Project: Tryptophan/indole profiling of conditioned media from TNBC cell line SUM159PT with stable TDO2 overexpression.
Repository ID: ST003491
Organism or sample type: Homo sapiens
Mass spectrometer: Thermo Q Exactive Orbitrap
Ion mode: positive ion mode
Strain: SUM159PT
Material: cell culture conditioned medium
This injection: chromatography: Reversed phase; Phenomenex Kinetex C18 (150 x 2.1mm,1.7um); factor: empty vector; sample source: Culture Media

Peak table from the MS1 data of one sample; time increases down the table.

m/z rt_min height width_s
520.332 1.71 5.3e5 1
279.170 1.71 4.9e5 1
287.080 1.71 2.2e5 2
82.065 1.71 1.9e5 6
99.080 1.71 1.7e5 2
144.102 1.71 1.7e5 2
243.099 1.71 1.5e5 2
459.279 1.71 1.4e5 1
139.075 1.71 8.4e4 7
223.154 1.71 8.2e4 2
253.164 1.71 5.6e4 1
116.524 1.71 3.8e4 6
217.107 1.71 4.2e5 1
564.358 1.71 3.0e5 1
318.227 1.71 1.7e5 1
124.087 1.71 1.4e5 10
173.081 1.71 1.4e5 1
235.117 1.71 1.2e5 1
267.180 1.71 8.6e4 1
132.044 1.71 5.6e4 1
385.317 1.72 5.0e5 1
156.081 1.72 3.7e5 1
159.084 1.72 2.9e5 4
110.522 1.72 2.8e5 3
112.519 1.72 2.6e5 3
608.384 1.72 1.7e5 1
118.032 1.72 1.1e5 4
94.547 1.72 1.1e5 7
192.976 1.72 9.8e4 10
190.107 1.72 9.1e4 1
102.532 1.72 7.3e4 7
97.065 1.72 6.2e4 8
150.996 1.72 5.5e4 11
124.041 1.72 5.5e4 8
267.120 1.72 4.6e4 6
103.131 1.72 4.3e4 6
137.060 1.72 4.1e4 2
102.535 1.72 3.8e5 9
268.190 1.72 3.5e5 1
470.369 1.72 3.4e5 1
231.122 1.72 3.0e5 2
498.400 1.72 2.4e5 2
190.979 1.72 1.7e5 10
227.677 1.72 1.6e5 1
173.030 1.72 1.2e5 9
260.185 1.72 1.1e5 2
221.066 1.72 9.7e4 1
178.991 1.72 7.9e4 11
98.961 1.72 6.2e4 11
194.975 1.72 6.0e4 10
153.127 1.72 5.8e4 3
151.075 1.72 5.8e4 8
129.091 1.72 5.1e4 3
272.185 1.72 4.0e4 2
193.143 1.73 5.0e5 2
588.409 1.73 3.8e5 1
183.102 1.73 2.9e5 2
171.138 1.73 2.9e5 2
272.131 1.73 2.9e5 2
171.034 1.73 1.8e5 7
195.993 1.73 1.3e5 11
150.128 1.73 1.3e5 3
189.148 1.73 1.2e5 2
158.118 1.73 1.2e5 3
165.091 1.73 1.0e5 2
213.111 1.73 1.0e5 3
271.115 1.73 9.5e4 1
238.201 1.73 9.4e4 1
141.091 1.73 8.7e4 9
213.147 1.73 8.5e4 35
211.131 1.73 8.5e4 3
201.232 1.73 5.6e4 2
218.138 1.73 4.8e4 4
125.060 1.73 4.7e4 7
391.284 1.73 3.5e4 4
123.040 1.74 5.4e5 10
188.128 1.74 5.1e5 1
113.017 1.74 5.0e5 10
97.991 1.74 4.8e5 8
142.123 1.74 3.9e5 1
277.118 1.74 3.3e5 1
167.998 1.74 2.1e5 10
223.988 1.74 2.0e5 12
186.981 1.74 1.8e5 13
167.034 1.74 1.8e5 1
164.067 1.74 1.8e5 9
153.993 1.74 1.7e5 10
199.029 1.74 1.6e5 10
153.091 1.74 1.5e5 2
157.988 1.74 1.3e5 10
152.995 1.74 1.2e5 11
125.096 1.74 1.1e5 2
174.957 1.74 1.0e5 12
169.086 1.74 9.5e4 7
239.175 1.74 9.2e4 2
223.094 1.74 9.1e4 2
208.039 1.74 8.6e4 10
125.038 1.74 8.2e4 7
213.983 1.74 5.8e4 13
199.096 1.74 5.3e4 4
195.138 1.74 5.0e4 9
89.008 1.74 5.0e4 7
181.988 1.74 4.8e4 23
165.983 1.74 4.4e4 6
185.983 1.74 4.4e4 11
113.518 1.74 4.4e4 8
251.125 1.74 4.2e4 4
91.007 1.74 3.6e4 7
111.519 1.74 4.6e5 11
109.522 1.74 4.3e5 12
316.129 1.74 3.3e5 1
110.522 1.74 3.1e5 3
89.507 1.74 3.0e5 11
95.044 1.74 1.8e5 10
331.138 1.74 1.5e5 1
374.170 1.74 1.5e5 1
371.131 1.74 1.3e5 1
237.169 1.74 1.3e5 1
259.151 1.74 1.2e5 1
212.164 1.74 1.0e5 1
203.091 1.74 7.3e4 1
199.015 1.74 6.5e4 9
122.060 1.74 5.6e4 2
228.007 1.74 5.4e4 14
185.081 1.74 5.2e4 5
363.237 1.74 4.8e4 2
274.200 1.74 3.3e4 1
171.099 1.75 4.0e5 3
113.096 1.75 7.4e4 5
290.159 1.75 5.3e4 2
295.115 1.75 5.0e4 2
248.056 1.75 4.7e4 1
297.132 1.75 4.0e4 3
385.219 1.75 3.6e4 2
213.142 1.75 4.8e5 3
218.211 1.75 2.8e5 2
362.253 1.75 2.2e5 2
245.027 1.75 1.4e5 1
185.165 1.75 1.3e5 2
73.065 1.75 1.2e5 3
261.126 1.75 1.1e5 1
157.086 1.75 5.9e4 2
194.081 1.76 5.5e5 1
245.138 1.76 4.7e5 2
204.123 1.76 4.4e5 1
189.094 1.76 3.6e5 1
223.045 1.76 2.4e5 1
227.127 1.76 2.1e5 2
285.130 1.76 1.8e5 2
235.082 1.76 1.5e5 1
123.080 1.76 1.4e5 3
123.117 1.76 1.3e5 2
255.120 1.76 1.2e5 2
371.169 1.76 1.2e5 1
130.522 1.76 1.1e5 8
277.070 1.76 1.0e5 1
205.035 1.76 9.4e4 1
269.101 1.76 8.5e4 1
209.078 1.76 8.0e4 4
69.994 1.76 6.0e4 8
280.175 1.76 4.5e4 1
181.086 1.76 4.2e4 7
311.146 1.76 4.0e4 3
316.175 1.77 5.7e5 2
90.507 1.77 5.4e5 10
112.519 1.77 2.5e5 3
109.022 1.77 2.5e5 9
281.138 1.77 1.8e5 2
94.545 1.77 1.6e5 9
305.116 1.77 1.5e5 1
287.232 1.77 1.5e5 1
184.133 1.77 1.5e5 2
337.104 1.77 1.2e5 2
169.122 1.77 1.2e5 5
91.054 1.77 1.2e5 2
257.167 1.77 1.2e5 2
187.097 1.77 8.5e4 2
252.120 1.77 8.0e4 2
151.112 1.77 6.2e4 10
136.076 1.77 5.3e4 8
188.091 1.77 4.9e4 1
199.133 1.77 4.6e4 3
140.021 1.77 4.4e4 7
166.991 1.77 4.4e4 7
230.139 1.77 4.3e4 3
193.122 1.77 4.2e4 5
197.117 1.77 4.1e4 6
162.983 1.77 4.1e4 9
241.143 1.77 3.7e4 6
148.039 1.77 3.5e4 3
385.147 1.77 3.1e4 2
94.065 1.77 2.8e4 8
619.272 1.77 4.5e5 1
129.055 1.77 4.2e5 2
238.107 1.77 3.8e5 1
147.065 1.77 3.6e5 2
344.206 1.77 3.4e5 2
331.204 1.77 3.2e5 1
119.085 1.77 2.9e5 2
189.565 1.77 2.9e5 1
91.505 1.77 2.5e5 8
120.056 1.77 2.5e5 1
155.107 1.77 2.4e5 2
198.017 1.77 2.3e5 9
262.022 1.77 2.3e5 1
196.017 1.77 2.2e5 10
107.085 1.77 1.9e5 2
109.101 1.77 1.9e5 2
210.078 1.77 1.9e5 1
156.081 1.77 1.9e5 2
198.551 1.77 1.8e5 1
132.081 1.77 1.7e5 1
219.064 1.77 1.7e5 2
114.017 1.77 1.5e5 10
355.136 1.77 1.5e5 1
227.154 1.77 1.4e5 1
176.107 1.77 1.3e5 1
218.064 1.77 1.3e5 1
217.191 1.77 1.3e5 1
74.096 1.77 1.3e5 13
315.143 1.77 1.2e5 3
143.981 1.77 9.3e4 12
260.021 1.77 9.3e4 1
111.044 1.77 9.1e4 1
69.045 1.77 9.1e4 12
202.143 1.77 8.9e4 1
197.551 1.77 8.9e4 2
211.144 1.77 8.5e4 1
181.576 1.77 8.4e4 1
173.117 1.77 8.2e4 2
85.028 1.77 7.6e4 1
69.034 1.77 7.5e4 1
123.049 1.77 7.4e4 10
183.086 1.77 7.1e4 1
220.062 1.77 6.9e4 1
164.143 1.77 6.9e4 3
264.017 1.77 6.9e4 1
199.549 1.77 6.6e4 1
110.519 1.77 6.4e4 10
133.101 1.77 5.5e4 5
350.181 1.77 5.4e4 1
115.015 1.77 5.2e4 5
181.122 1.77 5.1e4 9
237.148 1.77 4.5e4 5
318.227 1.77 4.4e4 2
199.180 1.77 4.2e4 3
121.101 1.77 4.2e4 7
209.153 1.77 4.1e4 8
265.104 1.77 3.9e4 3
185.153 1.77 3.8e4 2
111.080 1.77 3.7e4 3
223.132 1.77 3.2e4 3
260.149 1.77 3.1e4 2
216.196 1.77 3.0e4 2
239.127 1.77 2.8e4 3
127.112 1.78 1.2e5 5
158.190 1.78 6.5e4 3
169.133 1.78 5.7e4 1
116.015 1.78 3.3e4 3
287.146 1.78 7.1e4 2
288.216 1.78 5.3e4 1
223.180 1.78 4.1e4 3
209.116 1.78 3.9e4 7
112.520 1.79 2.1e5 3
359.169 1.79 9.5e4 1
399.162 1.79 5.1e4 1
259.153 1.79 4.2e4 2
217.180 1.79 3.2e4 3
92.503 1.79 2.8e4 5
110.522 1.79 3.1e5 2
81.070 1.79 2.5e5 2
116.107 1.79 1.3e5 6
271.151 1.79 9.1e4 2
189.112 1.79 9.0e4 1
206.081 1.79 6.7e4 1
186.221 1.79 6.0e4 1
329.157 1.79 4.5e4 4
303.058 1.79 4.3e4 6
255.158 1.79 4.0e4 8
185.983 1.79 3.7e4 5
112.023 1.79 3.4e4 3
283.116 1.79 2.9e4 2
103.508 1.79 2.7e4 3
265.142 1.79 2.3e4 4
200.070 1.80 1.3e5 2
95.085 1.80 9.5e4 7
135.117 1.80 8.3e4 5
223.169 1.80 7.0e4 2
111.016 1.80 5.3e4 3
313.162 1.80 3.2e4 4
110.016 1.80 3.0e4 3
260.185 1.80 2.4e4 4
198.149 1.81 3.4e5 1
365.232 1.81 2.2e5 2
216.159 1.81 2.1e5 1
132.035 1.81 2.0e5 10
238.141 1.81 1.5e5 1
269.135 1.81 1.3e5 2
229.142 1.81 1.3e5 3
138.055 1.81 8.1e4 4
362.217 1.81 4.3e4 3
170.154 1.81 3.4e4 1
100.112 1.81 2.9e4 6
155.143 1.81 2.8e4 9
144.065 1.81 2.4e4 6
279.121 1.81 2.3e4 4
373.185 1.81 2.2e4 1
100.039 1.81 2.0e4 2
145.980 1.81 1.7e4 3
144.982 1.81 5.9e5 11
114.073 1.81 5.5e5 8
120.044 1.81 1.7e5 2
81.045 1.81 1.5e5 12
339.141 1.81 1.1e5 2
334.185 1.81 7.5e4 2
139.112 1.81 6.2e4 10
153.055 1.81 5.8e4 3
227.164 1.81 5.6e4 4
267.157 1.81 5.4e4 6
363.216 1.81 5.0e4 1
157.122 1.81 4.9e4 2
288.180 1.81 3.8e4 4
132.055 1.81 3.7e4 8
134.530 1.81 3.5e4 5
228.232 1.81 2.3e4 3
146.980 1.82 2.7e5 11
199.169 1.82 1.2e5 2
202.216 1.82 1.1e5 1
219.138 1.82 9.7e4 1
102.066 1.82 8.8e4 11
128.107 1.82 6.4e4 5
253.142 1.82 4.8e4 7
217.979 1.82 4.7e4 13
224.011 1.82 4.5e4 10
187.133 1.82 4.0e4 4
132.032 1.82 3.2e4 10
175.119 1.82 2.4e4 2
103.955 1.82 2.3e4 8
134.071 1.82 2.3e5 1
207.017 1.82 2.2e5 9
110.522 1.82 2.1e5 1
215.983 1.82 8.8e4 14
209.013 1.82 8.6e4 9
219.174 1.82 6.0e4 2
239.164 1.82 4.2e4 3
262.237 1.82 4.1e4 1
178.159 1.82 3.3e4 1
293.136 1.82 3.1e4 4
302.196 1.82 2.8e4 3
202.010 1.82 2.7e4 4
282.910 1.82 2.6e4 3
142.987 1.82 2.5e4 5
100.957 1.82 2.5e4 3
221.153 1.82 2.5e4 6
283.263 1.82 2.5e4 6
274.164 1.82 2.4e4 2
153.139 1.82 2.2e4 5
166.064 1.82 2.1e4 3
208.097 1.83 4.1e5 2
309.227 1.83 3.9e5 2
200.012 1.83 1.2e5 10
186.149 1.83 7.1e4 2
235.133 1.83 6.5e4 2
383.167 1.83 5.6e4 1
343.174 1.83 5.5e4 2
244.227 1.83 4.9e4 2
225.148 1.83 4.0e4 6
378.211 1.83 3.3e4 1
354.285 1.83 3.0e4 2
179.070 1.83 2.7e4 1
345.188 1.83 2.6e4 1
186.131 1.83 2.7e5 12
331.209 1.83 2.4e5 2
239.088 1.83 1.7e5 2
315.264 1.83 1.2e5 2
133.530 1.83 1.0e5 10
326.253 1.83 9.1e4 2
150.091 1.83 3.5e4 1
295.226 1.83 3.3e4 5
284.910 1.83 3.2e4 7
202.143 1.83 3.1e4 2
237.110 1.83 2.7e4 4
526.313 1.83 2.7e4 6
391.284 1.83 2.5e4 3
313.237 1.83 2.5e4 2
117.028 1.83 2.0e4 4
107.070 1.84 4.3e5 2
212.164 1.84 3.6e5 2
230.175 1.84 2.3e5 2
142.123 1.84 1.5e5 2
89.060 1.84 1.4e5 2
252.156 1.84 1.3e5 2
146.060 1.84 1.2e5 2
180.159 1.84 1.2e5 1
217.107 1.84 1.2e5 2
226.012 1.84 1.1e5 13
257.135 1.84 8.1e4 2
133.033 1.84 8.0e4 8
272.258 1.84 4.6e4 2
177.127 1.84 4.0e4 2
